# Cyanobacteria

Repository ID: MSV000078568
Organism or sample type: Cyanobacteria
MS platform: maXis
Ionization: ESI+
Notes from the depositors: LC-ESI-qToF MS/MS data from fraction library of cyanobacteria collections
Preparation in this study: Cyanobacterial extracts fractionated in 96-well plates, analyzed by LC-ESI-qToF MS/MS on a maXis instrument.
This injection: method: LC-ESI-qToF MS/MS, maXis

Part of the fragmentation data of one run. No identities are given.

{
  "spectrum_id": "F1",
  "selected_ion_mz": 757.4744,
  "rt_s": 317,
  "x": [177.1093, 178.1944, 195.0951, 229.0858, 239.0795, 239.1257, 246.1103, 257.0739, 277.0845, 318.2375, 319.0033, 319.2530, 336.2471, 339.2579, 343.2324, 351.1129, 361.2283, 376.2401, 411.1705, 413.1868, 419.2737, 437.7264, 443.2548, 445.2582, 447.2301, 463.2751, 493.7113, 495.7300, 503.2208, 614.5908, 698.7338, 710.4518, 739.3342, 754.5596, 755.1985, 757.4705],
  "int": [4, 4, 4, 5, 4, 4, 4, 4, 4, 11, 4, 4, 4, 4, 5, 4, 4, 5, 4, 4, 4, 5, 4, 6, 5, 4, 4, 5, 4, 5, 4, 5, 4, 4, 4, 100]
}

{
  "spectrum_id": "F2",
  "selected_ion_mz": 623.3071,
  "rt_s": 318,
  "x": [99.0821, 125.0115, 149.0930, 149.1392, 156.0874, 206.1105, 208.2106, 211.0607, 221.1870, 229.0828, 239.1103, 239.1534, 243.0164, 247.1449, 274.1470, 275.2092, 288.1898, 291.1573, 291.1989, 292.2011, 331.0993, 333.2025, 336.2435, 338.2693, 341.2093, 357.2051, 358.1857, 371.1421, 376.7383, 383.1707, 401.2224, 407.1445, 433.5016, 521.3022, 617.3620, 623.3040],
  "int": [7, 8, 8, 8, 10, 12, 7, 9, 10, 7, 9, 7, 7, 8, 7, 9, 8, 8, 8, 10, 7, 12, 11, 9, 7, 16, 7, 8, 9, 8, 7, 7, 7, 8, 8, 100]
}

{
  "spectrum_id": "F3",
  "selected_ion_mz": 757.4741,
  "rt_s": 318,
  "x": [159.1130, 179.0267, 199.0962, 206.1103, 221.1956, 229.0734, 259.0912, 269.1048, 271.1592, 283.9444, 293.1879, 318.2430, 330.1290, 331.1459, 332.1137, 336.2541, 359.2218, 361.3261, 362.1779, 363.2118, 364.2262, 385.1910, 398.2690, 414.1765, 423.2929, 445.2457, 447.2422, 455.7128, 462.2303, 466.2293, 499.6500, 507.2615, 511.9146, 564.5482, 753.5115, 757.4686],
  "int": [4, 4, 5, 4, 4, 3, 4, 4, 4, 4, 4, 7, 4, 4, 4, 4, 4, 4, 4, 5, 4, 4, 4, 6, 4, 6, 4, 4, 4, 4, 4, 6, 4, 4, 4, 100]
}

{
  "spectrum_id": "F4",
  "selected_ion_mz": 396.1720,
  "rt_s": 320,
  "x": [105.0759, 119.0794, 126.0483, 138.9665, 139.0040, 149.0807, 159.1181, 183.0320, 191.0351, 197.0598, 203.1013, 204.1237, 208.1041, 229.0494, 230.0325, 238.0371, 245.1555, 256.0711, 262.1018, 263.1340, 264.1617, 271.2183, 276.1937, 293.9109, 299.0722, 319.2222, 320.2234, 351.1776, 355.1466, 357.1935, 360.2110, 361.2381, 379.3242, 393.2557, 394.1450, 396.1691],
  "int": [9, 9, 9, 8, 10, 10, 11, 8, 10, 8, 13, 10, 8, 9, 8, 9, 10, 8, 9, 11, 8, 8, 9, 9, 9, 13, 9, 8, 9, 9, 9, 9, 10, 11, 8, 100]
}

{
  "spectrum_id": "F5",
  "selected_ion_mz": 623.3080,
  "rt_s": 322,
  "x": [142.1570, 147.1189, 164.0772, 169.1008, 184.0814, 193.0809, 206.1203, 207.0320, 209.1457, 218.1751, 224.1571, 229.1582, 234.1779, 235.1292, 307.1742, 314.1765, 315.1975, 319.0851, 330.0536, 336.2461, 337.1773, 337.2500, 343.1882, 349.1606, 355.1574, 357.1989, 371.0004, 371.2956, 375.2063, 413.6969, 445.1827, 476.2418, 513.2719, 620.4210, 621.4357, 623.3045],
  "int": [10, 13, 11, 11, 14, 11, 14, 10, 12, 11, 11, 11, 11, 12, 11, 12, 15, 11, 11, 32, 21, 15, 11, 15, 15, 18, 13, 12, 11, 15, 11, 11, 13, 15, 17, 100]
}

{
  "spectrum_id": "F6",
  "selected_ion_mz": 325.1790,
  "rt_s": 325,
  "x": [105.0656, 105.0819, 113.0987, 119.0853, 130.0730, 135.0826, 139.0696, 139.0931, 145.0953, 150.1396, 155.1064, 163.1146, 181.1232, 185.0145, 192.1617, 201.0498, 204.0667, 205.0602, 215.1016, 215.1366, 217.0970, 229.0724, 233.1885, 243.2052, 247.2038, 257.2521, 263.1267, 290.1827, 293.2115, 295.1576, 296.1600, 299.2165, 302.0981, 317.2489, 318.1961, 325.1755],
  "int": [9, 6, 5, 5, 5, 5, 5, 5, 5, 5, 6, 6, 5, 5, 5, 7, 6, 5, 5, 5, 5, 6, 5, 7, 6, 6, 5, 5, 6, 8, 5, 5, 5, 6, 7, 100]
}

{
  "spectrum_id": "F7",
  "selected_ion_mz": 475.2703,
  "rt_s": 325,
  "x": [117.0744, 133.8616, 157.0883, 161.0923, 169.0938, 169.2180, 179.1384, 193.0457, 215.0656, 229.8240, 238.0584, 239.1129, 247.0978, 250.1713, 260.1012, 261.0393, 279.1319, 279.1856, 300.2054, 321.1324, 332.1634, 341.2199, 349.1263, 350.1916, 354.2032, 361.9731, 370.2140, 373.1648, 388.1613, 389.0834, 412.2102, 423.1739, 439.1508, 458.3037, 472.1589, 475.2664],
  "int": [6, 5, 5, 5, 5, 5, 6, 5, 11, 5, 6, 5, 5, 6, 6, 5, 5, 6, 5, 6, 5, 11, 6, 6, 6, 6, 5, 6, 6, 5, 5, 5, 5, 5, 11, 100]
}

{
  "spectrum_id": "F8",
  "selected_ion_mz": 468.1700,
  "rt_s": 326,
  "x": [121.0617, 137.1283, 143.0813, 148.0810, 149.1010, 177.1158, 179.1411, 180.0667, 183.0658, 193.0484, 207.1807, 221.1126, 235.1439, 237.1258, 242.0915, 243.0748, 274.1003, 275.0766, 281.1393, 287.1169, 297.1200, 299.1532, 317.2064, 331.1797, 333.2098, 355.1613, 369.1926, 373.1725, 438.2503, 458.4274, 465.2478, 465.2852, 465.7607, 466.2449, 466.5202, 468.1666],
  "int": [4, 4, 5, 3, 6, 4, 3, 4, 3, 4, 4, 3, 3, 3, 4, 3, 3, 3, 3, 3, 4, 4, 4, 5, 4, 5, 6, 6, 4, 3, 8, 4, 3, 8, 3, 100]
}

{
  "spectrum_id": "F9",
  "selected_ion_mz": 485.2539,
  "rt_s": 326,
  "x": [109.0982, 145.1025, 165.0591, 168.9127, 177.1540, 179.1411, 183.0679, 185.1283, 189.1169, 193.1618, 207.1255, 207.1711, 217.0830, 221.1924, 222.1936, 231.0567, 234.1560, 242.1355, 299.9330, 315.1855, 321.1819, 327.7499, 328.2041, 331.2037, 332.2550, 351.2241, 365.2076, 373.1802, 374.1228, 385.1986, 407.3324, 423.2116, 425.2280, 426.2339, 427.2369, 469.3370],
  "int": [8, 7, 7, 9, 7, 7, 8, 9, 9, 7, 7, 14, 8, 19, 7, 7, 8, 7, 8, 8, 8, 7, 10, 8, 9, 13, 9, 9, 7, 7, 8, 42, 100, 17, 11, 7]
}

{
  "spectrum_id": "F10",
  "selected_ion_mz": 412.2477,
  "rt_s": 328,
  "x": [60.8930, 122.0647, 131.9046, 145.1002, 156.0407, 169.0446, 169.0991, 173.0796, 184.0683, 188.0244, 198.0836, 202.0906, 203.1239, 205.0785, 211.0401, 213.0545, 227.0806, 232.1716, 240.1303, 251.1469, 255.1224, 269.1296, 281.1443, 283.0985, 309.1664, 311.1527, 313.1015, 323.1791, 329.1569, 333.2047, 336.2526, 355.1545, 358.0948, 393.2627, 394.2663, 412.2484],
  "int": [9, 9, 8, 9, 21, 21, 9, 8, 14, 14, 8, 9, 10, 11, 9, 8, 8, 8, 11, 8, 16, 16, 14, 8, 10, 8, 8, 10, 8, 14, 12, 11, 8, 13, 10, 100]
}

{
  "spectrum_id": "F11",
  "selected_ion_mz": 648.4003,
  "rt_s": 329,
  "x": [130.1529, 132.0798, 149.1297, 165.1141, 185.1306, 195.0981, 209.1453, 218.0783, 248.1675, 257.8024, 261.1753, 279.1906, 287.1841, 324.1866, 324.7383, 336.2487, 342.2015, 342.6799, 345.2306, 356.2237, 357.1991, 372.2160, 374.2292, 389.0807, 391.2824, 450.2705, 472.3228, 503.2881, 505.2907, 517.3043, 535.3110, 586.5180, 634.9784, 646.3736, 646.4384, 648.3963],
  "int": [4, 6, 5, 8, 5, 4, 4, 6, 7, 4, 4, 9, 4, 8, 5, 9, 18, 4, 6, 5, 4, 8, 36, 5, 4, 5, 4, 12, 5, 12, 11, 4, 6, 8, 5, 100]
}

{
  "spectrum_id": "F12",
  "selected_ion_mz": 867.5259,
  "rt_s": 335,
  "x": [190.0584, 217.1198, 359.2156, 360.2493, 361.2336, 362.2362, 363.2427, 401.1964, 402.1898, 529.2753, 530.2749, 531.2864],
  "int": [5, 3, 3, 2, 100, 22, 5, 10, 3, 20, 7, 3]
}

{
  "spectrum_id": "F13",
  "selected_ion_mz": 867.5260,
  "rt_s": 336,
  "x": [57.8975, 163.1556, 190.0584, 205.1262, 217.1195, 235.1230, 241.1213, 273.0738, 346.1962, 360.9863, 361.1678, 361.2341, 362.2362, 365.1667, 374.6594, 385.2034, 390.2315, 401.1928, 402.1936, 511.2942, 529.2742, 530.2830, 531.2826, 537.3151, 538.3306, 573.3177, 793.4734],
  "int": [3, 2, 4, 2, 4, 2, 2, 2, 2, 2, 2, 100, 20, 3, 2, 3, 2, 6, 4, 2, 28, 8, 2, 2, 2, 2, 2]
}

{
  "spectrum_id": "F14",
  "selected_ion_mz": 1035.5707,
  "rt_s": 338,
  "x": [161.0168, 190.0577, 191.0698, 195.0310, 203.1040, 217.1213, 218.1236, 300.2609, 345.2035, 346.2046, 354.1815, 355.1857, 359.2220, 368.3862, 369.1716, 373.2008, 379.2067, 383.1840, 384.1862, 401.1938, 402.0597, 402.1967, 407.9799, 452.2484, 480.6679, 484.4980, 510.2410, 524.3281, 528.2110, 528.3220, 528.8223, 528.8864, 529.2751, 530.2787, 531.2005, 531.2838],
  "int": [3, 30, 3, 4, 5, 5, 5, 3, 9, 9, 3, 6, 5, 3, 4, 6, 3, 12, 5, 50, 4, 15, 3, 3, 3, 3, 3, 4, 3, 6, 3, 3, 100, 43, 3, 11]
}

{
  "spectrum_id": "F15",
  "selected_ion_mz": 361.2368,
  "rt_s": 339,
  "x": [146.1017, 149.0928, 157.0990, 162.1349, 165.0514, 168.0627, 179.0320, 183.1202, 186.1561, 187.1148, 192.0598, 199.1140, 202.8857, 219.1371, 226.1337, 231.1344, 232.0988, 240.0958, 249.0977, 259.2513, 265.1426, 272.1709, 273.1752, 276.8886, 279.1852, 283.1969, 284.2027, 313.1788, 314.1772, 323.0324, 324.6765, 331.1857, 334.1771, 336.2141, 359.2181, 361.2332],
  "int": [2, 2, 2, 2, 3, 2, 2, 2, 2, 2, 2, 2, 2, 3, 2, 3, 2, 2, 2, 3, 2, 11, 3, 2, 2, 2, 4, 8, 6, 2, 3, 2, 2, 2, 52, 100]
}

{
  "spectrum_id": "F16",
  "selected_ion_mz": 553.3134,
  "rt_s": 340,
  "x": [173.1398, 185.1118, 191.0653, 205.0838, 207.1204, 235.1060, 241.1478, 242.2796, 243.0997, 246.0724, 247.0682, 254.1079, 262.0566, 263.1565, 265.0832, 265.1603, 274.0081, 278.2249, 280.2737, 345.1372, 356.1624, 359.1803, 359.2180, 371.2336, 374.1615, 401.6564, 409.2007, 450.2482, 460.3562, 502.4969, 505.3116, 509.1627, 515.6635, 525.3856, 551.2672, 553.3098],
  "int": [9, 12, 7, 6, 6, 8, 7, 9, 8, 7, 12, 7, 7, 7, 21, 12, 6, 7, 7, 6, 7, 8, 11, 6, 6, 7, 21, 7, 6, 6, 6, 8, 8, 6, 9, 100]
}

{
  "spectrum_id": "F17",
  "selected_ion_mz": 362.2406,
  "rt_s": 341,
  "x": [132.0464, 149.1342, 151.0973, 160.8276, 171.1760, 171.9947, 172.0573, 179.0694, 189.2101, 195.0588, 196.1110, 205.1174, 207.0971, 213.0459, 213.1330, 218.0426, 223.0140, 227.0537, 236.2900, 241.0468, 250.1765, 251.0587, 253.2205, 279.2412, 291.0924, 302.2265, 314.1772, 317.2083, 317.7533, 319.2163, 325.1933, 329.2112, 335.2111, 359.2209, 360.2209, 362.2365],
  "int": [7, 9, 7, 8, 6, 6, 7, 7, 8, 6, 6, 7, 7, 7, 6, 6, 7, 6, 7, 7, 6, 6, 7, 11, 7, 7, 9, 6, 6, 13, 6, 7, 7, 13, 39, 100]
}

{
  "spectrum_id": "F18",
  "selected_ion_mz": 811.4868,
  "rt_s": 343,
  "x": [115.9081, 156.1494, 159.1156, 232.1263, 237.1077, 262.0053, 302.1159, 359.2183, 360.2187, 363.2129, 364.2226, 385.2068, 402.2154, 411.2670, 412.2412, 437.2205, 441.2184, 441.3020, 471.2467, 472.2541, 473.0878, 475.2747, 477.2435, 478.2493, 486.2797, 493.2757, 517.1072, 519.2997, 529.2833, 549.2836, 571.3553, 644.2391, 676.4278, 763.5026, 809.4892, 811.4825],
  "int": [5, 5, 6, 5, 5, 6, 6, 7, 5, 5, 6, 5, 5, 6, 7, 9, 5, 5, 5, 6, 6, 8, 7, 8, 6, 5, 5, 5, 5, 5, 8, 5, 5, 5, 5, 100]
}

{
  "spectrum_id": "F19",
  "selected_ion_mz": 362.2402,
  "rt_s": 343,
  "x": [52.0511, 97.0636, 121.0904, 164.0057, 171.1735, 175.0360, 175.7978, 181.0833, 192.1041, 193.0819, 198.1426, 201.0332, 207.1014, 209.0931, 209.1305, 222.1559, 231.9383, 233.0429, 234.1776, 237.0280, 238.1048, 241.8695, 251.1010, 257.9809, 263.1761, 264.0421, 264.1456, 273.7317, 283.2206, 295.7634, 317.2032, 338.1221, 347.2520, 350.0803, 360.2245, 362.2359],
  "int": [9, 13, 11, 10, 11, 10, 11, 9, 11, 12, 9, 9, 15, 11, 9, 10, 9, 10, 17, 11, 11, 11, 10, 10, 11, 12, 11, 10, 10, 14, 14, 10, 10, 14, 55, 100]
}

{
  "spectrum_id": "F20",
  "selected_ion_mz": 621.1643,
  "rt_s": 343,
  "x": [104.9577, 114.8540, 147.1179, 149.0250, 172.1227, 174.1313, 193.0496, 194.0532, 237.0770, 248.1345, 270.0789, 273.1919, 280.1107, 308.0711, 309.2025, 315.1919, 317.2129, 318.2463, 333.1776, 335.2188, 339.2430, 359.0825, 374.1696, 385.1053, 432.2673, 450.1092, 459.4129, 469.7733, 477.1790, 577.1371, 578.1338, 578.6479, 584.4268, 617.4430, 618.3091, 621.1581],
  "int": [6, 5, 10, 32, 5, 6, 28, 5, 12, 6, 6, 5, 6, 6, 11, 11, 13, 6, 6, 11, 5, 7, 5, 10, 6, 6, 6, 5, 6, 12, 9, 6, 6, 5, 5, 100]
}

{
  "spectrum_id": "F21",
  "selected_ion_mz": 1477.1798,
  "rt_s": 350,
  "x": [223.1478, 241.1623, 283.1693, 379.1896, 421.1977, 422.2021, 425.0957, 467.1112, 468.1072, 481.2189, 489.0895, 542.2460, 549.1121, 550.1111, 551.1114, 609.1318, 610.1358, 669.1541, 670.1545, 671.1541, 689.0560, 749.0803, 750.0834, 751.0794, 752.0827, 753.0806, 754.0871, 1475.1765, 1477.1664],
  "int": [5, 4, 2, 2, 10, 2, 6, 4, 2, 3, 2, 2, 12, 4, 3, 10, 5, 37, 12, 3, 3, 99, 35, 100, 33, 7, 2, 4, 6]
}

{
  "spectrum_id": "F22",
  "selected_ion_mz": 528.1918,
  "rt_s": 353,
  "x": [121.0574, 146.0993, 169.0939, 173.0874, 177.8117, 199.1074, 241.0621, 254.0572, 258.0606, 259.0623, 273.1786, 281.0941, 286.3205, 287.1125, 291.1466, 301.1823, 331.1169, 331.2184, 333.1737, 341.1858, 346.2178, 351.1920, 359.1648, 364.0898, 364.1578, 372.6577, 402.2089, 405.2665, 423.2560, 426.1085, 468.1683, 469.1684, 470.1650, 510.4925, 526.2928, 528.1871],
  "int": [7, 7, 8, 7, 7, 8, 7, 7, 8, 8, 7, 8, 8, 7, 13, 9, 7, 8, 9, 9, 7, 8, 9, 7, 7, 7, 9, 7, 7, 7, 22, 8, 35, 7, 12, 100]
}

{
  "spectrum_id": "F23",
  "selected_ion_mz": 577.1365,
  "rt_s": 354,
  "x": [105.0004, 139.1072, 149.0229, 149.1323, 150.0247, 183.0490, 189.0321, 193.0489, 194.0582, 206.1219, 207.1433, 209.0550, 211.0633, 241.1610, 247.1257, 265.1758, 266.1857, 270.1572, 305.2372, 309.1163, 319.1905, 333.2391, 334.2026, 337.2048, 345.0633, 357.1989, 375.1825, 376.1469, 379.1445, 382.1267, 385.0911, 496.1548, 507.2329, 563.3004, 573.3786, 577.1321],
  "int": [11, 10, 68, 10, 10, 14, 12, 14, 16, 10, 10, 13, 15, 11, 15, 30, 10, 10, 10, 11, 12, 11, 11, 16, 10, 14, 12, 11, 10, 11, 24, 12, 11, 10, 10, 100]
}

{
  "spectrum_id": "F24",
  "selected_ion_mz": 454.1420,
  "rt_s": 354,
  "x": [109.0672, 116.0645, 120.8890, 138.0600, 149.0992, 159.1131, 171.1110, 175.1018, 177.0854, 179.1040, 183.0599, 222.1915, 231.0328, 231.2477, 235.1442, 252.1385, 275.1960, 281.1310, 292.1564, 319.2199, 333.1739, 335.1750, 349.7303, 351.1822, 374.2311, 375.2097, 393.1967, 426.2368, 434.3844, 438.2717, 440.2657, 451.2107, 451.2399, 451.2846, 452.2845, 454.1383],
  "int": [11, 11, 9, 9, 18, 8, 9, 10, 8, 9, 9, 9, 9, 9, 10, 11, 8, 9, 11, 13, 9, 8, 9, 9, 8, 9, 9, 12, 10, 11, 9, 10, 9, 17, 15, 100]
}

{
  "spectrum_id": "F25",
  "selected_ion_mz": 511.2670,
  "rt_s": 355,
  "x": [93.0719, 135.1198, 137.0166, 153.0584, 158.9650, 169.0940, 186.1128, 190.0077, 199.1441, 205.0519, 215.8791, 220.1314, 221.1010, 233.1645, 249.1073, 270.1116, 271.1037, 281.0952, 285.1566, 305.1366, 313.1574, 356.6916, 380.2096, 383.1835, 384.1882, 391.6675, 395.2516, 448.1931, 449.2016, 449.2267, 450.2170, 485.7914, 496.6873, 502.3010, 508.2406, 509.2422],
  "int": [11, 11, 11, 11, 12, 11, 12, 11, 12, 11, 11, 12, 13, 11, 12, 11, 12, 14, 12, 12, 12, 11, 18, 39, 46, 13, 11, 26, 15, 13, 17, 11, 11, 12, 100, 52]
}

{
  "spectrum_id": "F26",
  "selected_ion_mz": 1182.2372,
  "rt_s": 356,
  "x": [223.1506, 224.0643, 242.1665, 270.1081, 279.1752, 342.1596, 399.7599, 421.1924, 436.3193, 450.2221, 452.8747, 454.0819, 454.1384, 454.2239, 455.1405, 456.1349, 457.1383, 458.1412, 481.2237, 549.1039, 669.1406, 670.1428, 685.4800, 749.0738, 750.0886, 751.0657, 752.1111, 1182.2218],
  "int": [2, 2, 2, 2, 2, 3, 3, 5, 2, 2, 2, 3, 100, 3, 32, 38, 8, 3, 4, 3, 4, 3, 2, 4, 4, 8, 2, 3]
}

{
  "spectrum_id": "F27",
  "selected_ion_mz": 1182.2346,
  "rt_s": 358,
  "x": [252.2518, 265.1716, 270.1186, 309.0705, 320.2657, 323.0464, 338.1398, 340.1925, 373.1839, 385.1945, 421.2107, 425.0942, 448.2292, 449.2390, 450.2258, 451.2746, 452.0106, 453.1835, 454.1393, 455.1400, 456.1363, 457.1548, 458.2013, 458.2439, 459.1256, 459.2413, 495.2148, 495.9902, 508.0575, 549.1287, 604.1437, 669.1475, 704.3253, 750.7191, 751.0798, 752.0613],
  "int": [6, 7, 6, 6, 8, 6, 7, 7, 6, 6, 7, 6, 6, 6, 10, 6, 6, 6, 100, 42, 55, 6, 6, 6, 6, 8, 7, 7, 6, 13, 6, 10, 6, 8, 14, 9]
}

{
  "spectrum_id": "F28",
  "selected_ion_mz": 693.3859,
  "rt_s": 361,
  "x": [134.0967, 175.1413, 197.1268, 204.1408, 207.0632, 215.1047, 224.1092, 233.1158, 271.1364, 280.1340, 283.0598, 285.1532, 292.1427, 298.1539, 320.2662, 341.1739, 352.2809, 359.2139, 361.1712, 373.2584, 381.1704, 423.2481, 436.2224, 475.2808, 481.4886, 518.8144, 523.2167, 532.2239, 593.3264, 594.3080, 660.2864, 674.3483, 689.4570, 690.3248, 691.3550, 693.3758],
  "int": [18, 8, 9, 8, 9, 9, 8, 9, 9, 11, 8, 8, 10, 8, 9, 9, 10, 13, 13, 8, 8, 9, 9, 8, 11, 10, 10, 9, 18, 9, 9, 9, 8, 8, 8, 100]
}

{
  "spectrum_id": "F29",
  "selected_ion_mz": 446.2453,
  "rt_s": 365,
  "x": [142.8888, 169.0471, 177.0855, 178.0854, 199.0992, 217.2206, 222.1234, 223.1503, 238.1664, 243.1250, 282.0463, 282.9128, 301.1654, 302.1057, 307.0869, 331.2659, 335.2236, 339.2322, 357.1692, 358.1711, 359.6714, 363.1851, 363.2208, 381.6955, 383.2064, 405.1960, 410.2766, 414.2353, 425.1032, 427.8923, 428.2774, 442.2519, 443.1975, 443.2429, 444.1903, 446.2438],
  "int": [1, 1, 1, 1, 1, 1, 1, 1, 1, 1, 1, 1, 1, 1, 1, 1, 2, 1, 1, 1, 1, 1, 2, 1, 1, 1, 1, 1, 3, 1, 1, 1, 4, 2, 2, 100]
}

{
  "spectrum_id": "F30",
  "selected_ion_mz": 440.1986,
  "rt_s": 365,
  "x": [107.0850, 109.0652, 119.0856, 134.9996, 137.1355, 139.0886, 139.1121, 165.0551, 169.1071, 169.1355, 176.0065, 193.1926, 199.0656, 221.1895, 222.1910, 231.1003, 241.1243, 280.1509, 283.1956, 285.1434, 288.9167, 294.0921, 302.1092, 309.1762, 312.0491, 319.2272, 329.1032, 344.2213, 358.6686, 371.2702, 380.1802, 382.1801, 385.1915, 394.8689, 421.2622, 440.1938],
  "int": [7, 10, 9, 8, 8, 8, 8, 8, 9, 8, 10, 8, 9, 40, 9, 7, 7, 8, 7, 8, 9, 8, 8, 8, 8, 9, 9, 10, 8, 8, 34, 11, 8, 9, 8, 100]
}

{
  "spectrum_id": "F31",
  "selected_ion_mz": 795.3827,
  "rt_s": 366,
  "x": [134.0715, 143.0816, 167.0994, 177.1226, 182.1107, 185.0962, 191.1069, 199.0459, 223.1468, 237.1631, 279.1709, 280.1610, 313.0379, 333.1796, 344.1475, 351.1390, 357.1807, 387.2765, 432.2346, 432.2966, 443.8985, 456.1173, 461.2441, 479.2585, 479.2714, 487.1878, 512.1496, 558.2628, 590.1575, 670.1639, 693.3044, 727.4474, 751.0662, 752.0643, 793.5616, 795.3752],
  "int": [10, 9, 9, 9, 13, 9, 11, 11, 12, 10, 16, 10, 10, 10, 9, 9, 10, 10, 10, 10, 10, 13, 14, 16, 22, 10, 10, 9, 10, 10, 10, 9, 40, 16, 11, 100]
}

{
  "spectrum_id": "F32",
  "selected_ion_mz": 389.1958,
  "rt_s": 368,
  "x": [87.0139, 97.0950, 125.0916, 135.0388, 139.1144, 149.0222, 153.0437, 171.0304, 185.1150, 187.0373, 199.0150, 215.1254, 217.1179, 219.0619, 229.0701, 231.1055, 234.1443, 247.1730, 281.1478, 298.1404, 310.1869, 326.0339, 342.0865, 342.3037, 343.1794, 349.1342, 352.1077, 356.1769, 359.1732, 361.2357, 371.2110, 375.1893, 385.2461, 387.1966, 387.2422, 389.1920],
  "int": [5, 5, 6, 5, 7, 6, 5, 6, 6, 7, 12, 8, 5, 6, 5, 6, 6, 6, 6, 5, 6, 6, 6, 5, 5, 8, 6, 6, 5, 6, 6, 9, 5, 8, 8, 100]
}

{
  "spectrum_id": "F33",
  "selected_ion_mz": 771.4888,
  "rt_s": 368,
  "x": [123.0763, 165.0678, 173.0746, 179.0775, 201.1264, 203.1015, 221.1840, 225.1056, 226.0443, 239.0672, 284.1661, 301.1447, 317.2140, 337.1458, 341.2096, 349.2207, 377.1710, 387.1549, 391.0928, 405.2309, 407.7349, 433.2156, 445.3799, 460.2667, 461.2473, 462.2649, 474.4094, 479.2577, 480.2668, 482.8306, 498.2413, 542.2164, 581.5628, 607.3899, 694.3474, 771.4805],
  "int": [7, 7, 6, 8, 7, 8, 6, 7, 6, 7, 8, 6, 7, 6, 8, 7, 7, 6, 6, 6, 8, 6, 8, 6, 9, 6, 7, 15, 6, 6, 7, 6, 6, 6, 7, 100]
}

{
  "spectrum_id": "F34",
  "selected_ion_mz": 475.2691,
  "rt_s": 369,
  "x": [123.1092, 146.1113, 147.0994, 153.0756, 157.0464, 185.1067, 195.0318, 219.0635, 221.1886, 247.1633, 251.1672, 252.1668, 255.1243, 258.1054, 297.2128, 310.1740, 318.1147, 320.2268, 341.2076, 342.2048, 353.1965, 357.2253, 367.2141, 375.1923, 387.1779, 399.2308, 404.2054, 415.2549, 435.0647, 437.0472, 452.4724, 457.3288, 468.2212, 473.2471, 473.3519, 475.2663],
  "int": [4, 4, 4, 3, 14, 4, 3, 4, 4, 3, 4, 4, 4, 4, 5, 3, 4, 4, 74, 17, 4, 4, 3, 3, 4, 4, 3, 6, 4, 4, 3, 4, 4, 21, 4, 100]
}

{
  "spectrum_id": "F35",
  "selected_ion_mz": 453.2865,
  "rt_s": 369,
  "x": [106.8646, 109.0630, 110.0692, 111.0235, 123.0781, 139.0750, 151.1479, 158.1078, 161.0924, 161.1278, 162.0994, 173.0717, 177.1409, 179.0666, 179.1401, 180.1426, 187.1323, 192.9545, 195.1337, 221.1161, 221.1903, 222.1498, 222.1919, 229.2000, 250.2110, 253.1095, 257.1885, 273.2203, 304.9973, 317.2057, 319.2239, 320.2277, 400.6718, 413.2671, 414.8345, 453.2838],
  "int": [8, 13, 7, 9, 15, 10, 7, 7, 8, 7, 7, 7, 7, 7, 19, 11, 8, 7, 9, 9, 100, 7, 16, 8, 7, 7, 7, 8, 7, 7, 72, 19, 8, 7, 8, 17]
}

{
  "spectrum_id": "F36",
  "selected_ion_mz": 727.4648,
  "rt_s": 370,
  "x": [139.0251, 140.1185, 171.0510, 173.0246, 194.0953, 195.1210, 196.1304, 196.9563, 206.9973, 221.1317, 221.1926, 232.1230, 237.1688, 258.1597, 263.0952, 267.0973, 282.0392, 306.0654, 317.0931, 331.1532, 341.2120, 346.1982, 347.2147, 359.2141, 362.1816, 363.1975, 365.0713, 379.1910, 381.1741, 384.2267, 462.7418, 507.0270, 547.0458, 608.4080, 724.2789, 727.4571],
  "int": [5, 5, 5, 6, 6, 8, 5, 5, 6, 5, 5, 8, 9, 5, 5, 6, 5, 5, 6, 5, 5, 5, 5, 7, 5, 5, 8, 5, 6, 5, 7, 5, 8, 7, 5, 100]
}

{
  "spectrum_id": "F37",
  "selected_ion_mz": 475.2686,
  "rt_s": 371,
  "x": [105.0697, 121.0662, 123.0893, 139.0462, 143.0932, 157.0470, 183.0409, 190.0542, 190.1640, 202.1238, 221.1880, 239.0515, 247.0882, 254.0717, 257.1597, 271.1165, 279.2318, 291.0787, 306.1385, 310.0618, 315.1998, 316.2395, 319.2232, 341.2061, 342.2124, 343.2174, 367.2216, 405.2104, 455.5215, 456.4991, 472.1944, 472.3053, 473.1766, 473.2613, 473.3107, 475.2670],
  "int": [4, 4, 4, 4, 4, 11, 5, 4, 5, 6, 7, 5, 5, 4, 4, 4, 5, 4, 5, 4, 4, 4, 9, 60, 15, 4, 4, 5, 4, 4, 5, 10, 4, 5, 10, 100]
}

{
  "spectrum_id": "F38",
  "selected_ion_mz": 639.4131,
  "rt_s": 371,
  "x": [92.9259, 114.0639, 132.0418, 135.0734, 137.0677, 150.0623, 175.1148, 194.1341, 204.1435, 223.1030, 229.0282, 235.1165, 239.1274, 261.1263, 263.1790, 279.2285, 280.1838, 297.1853, 301.2173, 321.1856, 323.2458, 324.6908, 329.2074, 335.1529, 335.1820, 335.2185, 345.1852, 353.2002, 357.3343, 430.2457, 534.3792, 543.8344, 567.3085, 577.1259, 622.3560, 639.4043],
  "int": [6, 10, 7, 7, 8, 7, 9, 7, 6, 6, 8, 6, 7, 8, 8, 7, 7, 6, 8, 7, 8, 7, 6, 7, 7, 6, 7, 10, 8, 6, 6, 8, 7, 6, 7, 100]
}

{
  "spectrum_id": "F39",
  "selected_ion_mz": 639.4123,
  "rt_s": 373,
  "x": [96.9950, 107.0870, 145.0260, 173.0980, 183.0814, 197.1213, 217.1224, 243.0968, 258.0987, 260.1336, 274.1468, 298.2158, 299.1342, 301.1395, 301.2209, 305.1609, 305.2152, 312.2247, 319.2282, 321.2451, 322.2148, 326.1991, 337.2442, 338.2413, 341.2180, 345.2077, 353.1978, 382.2048, 438.2925, 442.3311, 464.2719, 546.2650, 553.2954, 568.4378, 619.4353, 639.4096],
  "int": [6, 6, 5, 5, 6, 5, 5, 6, 5, 5, 7, 6, 5, 11, 6, 7, 6, 5, 10, 12, 6, 7, 11, 8, 6, 6, 6, 7, 5, 5, 5, 5, 8, 5, 5, 100]
}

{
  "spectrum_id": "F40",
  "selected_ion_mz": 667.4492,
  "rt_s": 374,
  "x": [191.0627, 219.0666, 223.0992, 227.0956, 239.0959, 257.1053, 258.1100, 267.1248, 271.1288, 275.1179, 276.1236, 279.1090, 299.1574, 318.2159, 335.1894, 336.1953, 345.1992, 347.2224, 348.2060, 349.2316, 350.2266, 353.1992, 357.2033, 358.1711, 359.2184, 371.2077, 372.2058, 389.2231, 401.2261, 439.2286, 440.2389, 465.2718, 536.3319, 536.4016, 599.1360, 665.3846],
  "int": [13, 12, 11, 19, 74, 100, 23, 12, 13, 62, 15, 15, 11, 11, 62, 21, 20, 10, 12, 12, 14, 74, 14, 14, 28, 48, 18, 17, 12, 22, 12, 11, 16, 11, 12, 17]
}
